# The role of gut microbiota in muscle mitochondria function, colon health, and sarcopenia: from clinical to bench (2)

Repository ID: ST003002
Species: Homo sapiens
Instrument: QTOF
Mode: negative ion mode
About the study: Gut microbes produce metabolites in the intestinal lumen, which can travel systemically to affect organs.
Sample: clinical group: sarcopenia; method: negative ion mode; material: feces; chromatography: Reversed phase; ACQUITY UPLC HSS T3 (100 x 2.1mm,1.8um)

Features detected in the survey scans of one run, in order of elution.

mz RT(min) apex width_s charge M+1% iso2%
256.821 3.55 3.2e2 13 - - -
385.953 3.56 5.9e2 3 - - -
387.951 3.56 5.8e2 3 - - -
349.977 3.56 5.7e2 3 - - -
565.227 3.56 5.4e2 9 - - -
321.905 3.56 4.7e2 15 - - -
351.974 3.56 4.2e2 2 - - -
415.186 3.57 7.6e2 3 - - -
331.118 3.57 5.0e2 2 - - -
394.113 3.57 4.5e2 3 - - -
505.134 3.59 7.9e2 4 - - -
446.011 3.59 4.7e2 2 - - -
215.129 3.59 3.9e2 5 - - -
89.007 3.59 3.4e2 8 - - -
514.892 3.59 3.2e2 9 - - -
223.098 3.60 4.7e2 4 - - -
269.914 3.60 4.2e2 29 - - -
241.108 3.60 1.4e3 3 - - -
197.118 3.60 6.6e2 2 - - -
217.850 3.60 3.8e2 6 - - -
285.928 3.62 8.9e2 14 - - -
287.925 3.62 6.1e2 18 - - -
392.098 3.62 4.9e2 7 - - -
389.123 3.62 4.1e2 2 - - -
145.862 3.62 3.0e2 5 - - -
377.130 3.62 2.8e2 2 - - -
844.385 3.63 8.3e2 3 - - -
269.952 3.63 8.3e2 13 - - -
305.106 3.63 4.9e2 2 - - -
241.145 3.63 4.3e2 2 - - -
217.108 3.64 5.4e2 4 - - -
254.949 3.65 4.1e2 20 - - -
469.079 3.65 3.4e2 2 - - -
207.066 3.65 5.3e2 2 - - -
359.121 3.65 5.0e2 6 - - -
333.133 3.66 1.1e3 3 - - -
323.045 3.66 7.0e2 3 - - -
387.905 3.66 6.0e2 3 - - -
309.927 3.66 4.0e2 3 - - -
301.975 3.66 3.6e2 3 - - -
138.056 3.66 3.5e2 2 - - -
225.012 3.66 3.5e2 2 - - -
328.994 3.66 3.4e2 2 - - -
299.000 3.66 3.0e2 3 - - -
250.033 3.67 1.2e3 3 - - -
455.982 3.67 1.2e3 3 - - -
259.145 3.67 1.1e3 3 - - -
223.014 3.67 1.1e3 3 - - -
247.058 3.67 1.1e3 4 - - -
384.141 3.67 1.1e3 3 - - -
353.100 3.67 9.5e2 3 - - -
93.035 3.67 8.9e2 3 - - -
285.005 3.67 8.5e2 3 - - -
457.981 3.67 7.3e2 3 - - -
331.119 3.67 7.3e2 3 - - -
277.155 3.67 7.1e2 3 - - -
136.077 3.67 6.8e2 2 - - -
121.066 3.67 6.8e2 3 - - -
290.928 3.67 5.4e2 3 - - -
330.134 3.67 5.3e2 2 - - -
323.901 3.67 5.2e2 20 - - -
419.112 3.67 5.0e2 3 - - -
181.050 3.67 3.9e2 3 - - -
171.066 3.67 3.7e2 4 - - -
303.134 3.67 3.7e2 3 - - -
257.138 3.67 3.3e2 5 - - -
385.908 3.68 7.8e2 4 - - -
307.931 3.68 7.6e2 4 - - -
247.155 3.68 7.2e2 3 - - -
135.046 3.68 5.0e2 3 - - -
99.082 3.69 6.2e2 46 - - -
349.940 3.69 5.4e2 4 - - -
352.915 3.69 4.6e2 3 - - -
209.081 3.70 9.8e2 2 - - -
585.323 3.70 6.4e2 3 - - -
189.858 3.70 3.0e2 5 - - -
424.154 3.70 1.1e3 3 - - -
208.062 3.70 4.5e2 2 - - -
406.197 3.70 4.1e2 4 - - -
129.056 3.70 3.2e2 5 - - -
540.302 3.71 2.8e2 2 - - -
377.134 3.72 5.1e2 2 - - -
119.037 3.72 4.7e2 28 - - -
119.947 3.72 4.3e2 43 - - -
261.133 3.72 3.5e2 7 - - -
192.958 3.73 7.8e2 14 - - -
264.124 3.73 7.1e2 2 - - -
271.948 3.73 5.4e2 22 - - -
220.846 3.73 4.4e2 29 - - -
269.913 3.73 2.7e2 3 - - -
91.056 3.74 5.3e2 6 - - -
361.148 3.74 3.5e2 2 - - -
254.030 3.74 3.2e2 4 - - -
201.889 3.75 6.0e2 13 - - -
279.234 3.75 3.0e2 7 - - -
358.103 3.75 5.0e2 2 - - -
504.220 3.75 4.1e2 2 - - -
113.989 3.75 3.7e2 6 - - -
321.905 3.75 3.6e2 4 - - -
983.992 3.75 2.6e2 4 - - -
296.114 3.76 7.5e2 3 - - -
383.043 3.76 4.8e2 3 - - -
445.190 3.76 4.5e2 3 - - -
164.035 3.76 2.5e2 2 - - -
111.082 3.77 6.8e2 3 - - -
183.103 3.77 6.7e2 2 - - -
246.992 3.77 4.9e2 3 - - -
527.318 3.77 4.3e2 2 - - -
253.827 3.77 2.8e2 5 - - -
514.890 3.77 2.5e2 2 - - -
141.017 3.78 7.0e2 14 - - -
519.184 3.78 5.6e2 3 - - -
183.030 3.78 4.4e2 5 - - -
256.822 3.78 3.3e2 13 - - -
377.171 3.79 4.9e2 2 - - -
166.866 3.79 4.6e2 44 - - -
258.819 3.79 3.3e2 16 - - -
245.895 3.80 4.2e2 11 - - -
226.824 3.80 2.8e2 4 - - -
222.952 3.80 8.6e2 15 - - -
170.884 3.80 5.1e2 13 - - -
203.887 3.81 4.7e2 12 - - -
217.851 3.81 4.5e2 8 - - -
99.009 3.81 3.7e2 7 - - -
184.880 3.81 3.3e2 6 - - -
707.181 3.82 1.0e3 3 1 48 -
209.949 3.82 9.3e2 41 - - -
184.883 3.82 3.9e2 8 - - -
189.858 3.82 2.9e2 6 - - -
163.040 3.83 1.3e3 3 - - -
227.128 3.83 4.4e2 2 - - -
181.839 3.83 3.2e2 5 - - -
145.862 3.84 3.9e2 12 - - -
257.139 3.84 3.3e2 6 - - -
599.339 3.84 3.1e2 2 - - -
219.124 3.84 2.8e2 6 - - -
115.041 3.84 2.5e2 6 - - -
424.154 3.85 1.2e3 3 - - -
283.155 3.85 9.6e2 3 - - -
392.182 3.85 4.7e2 6 - - -
194.956 3.85 4.2e2 6 - - -
225.112 3.85 4.0e2 2 - - -
291.988 3.85 3.0e2 5 - - -
485.180 3.86 8.4e2 3 - - -
223.843 3.86 7.4e2 16 - - -
195.067 3.86 6.6e2 2 - - -
243.898 3.86 5.8e2 13 - - -
203.129 3.86 3.8e2 4 - - -
194.928 3.87 1.1e3 14 - - -
361.222 3.87 4.9e2 3 - - -
231.123 3.87 3.2e2 4 - - -
258.819 3.87 2.9e2 2 - - -
268.953 3.87 2.9e2 7 - - -
195.769 3.88 4.5e2 4 - - -
209.082 3.88 3.4e2 2 - - -
157.087 3.89 9.4e2 24 - - -
195.933 3.89 7.0e2 14 - - -
203.832 3.89 6.0e2 15 - - -
99.926 3.89 2.8e2 8 - - -
233.092 3.90 6.9e2 2 - - -
350.160 3.90 9.1e2 3 - - -
305.150 3.90 7.7e2 2 - - -
399.192 3.90 6.3e2 2 - - -
219.124 3.90 2.9e2 3 - - -
101.061 3.90 2.7e2 5 - - -
167.035 3.91 8.5e2 4 - - -
462.186 3.91 5.1e2 2 - - -
247.058 3.92 9.7e2 5 - - -
333.098 3.92 5.9e2 3 - - -
280.003 3.92 3.3e2 3 - - -
265.998 3.93 1.1e3 4 - - -
290.928 3.93 8.1e2 3 - - -
292.924 3.93 5.1e2 3 - - -
354.913 3.93 3.5e2 3 - - -
201.802 3.94 1.2e3 105 - - -
92.027 3.94 8.0e2 3 - - -
467.032 3.94 7.8e2 2 - - -
369.067 3.94 7.8e2 3 - - -
405.042 3.94 6.5e2 3 - - -
193.816 3.94 5.8e2 104 - - -
301.974 3.94 5.6e2 4 - - -
429.084 3.94 4.0e2 2 - - -
300.971 3.94 3.7e2 3 - - -
392.098 3.94 3.2e2 2 - - -
147.046 3.94 3.1e2 2 - - -
432.060 3.94 1.3e3 3 - - -
474.025 3.94 9.4e2 3 - - -
328.993 3.94 8.6e2 4 - - -
386.044 3.94 7.8e2 2 - - -
323.901 3.94 7.5e2 4 - - -
225.011 3.94 6.2e2 4 - - -
352.916 3.94 6.0e2 5 - - -
586.068 3.94 5.4e2 2 - - -
370.881 3.94 5.1e2 3 - - -
93.034 3.94 4.9e2 2 - - -
187.007 3.94 4.8e2 5 - - -
372.878 3.94 4.3e2 3 - - -
166.833 3.94 3.9e2 3 - - -
323.044 3.94 3.7e2 3 - - -
483.001 3.94 3.1e2 2 - - -
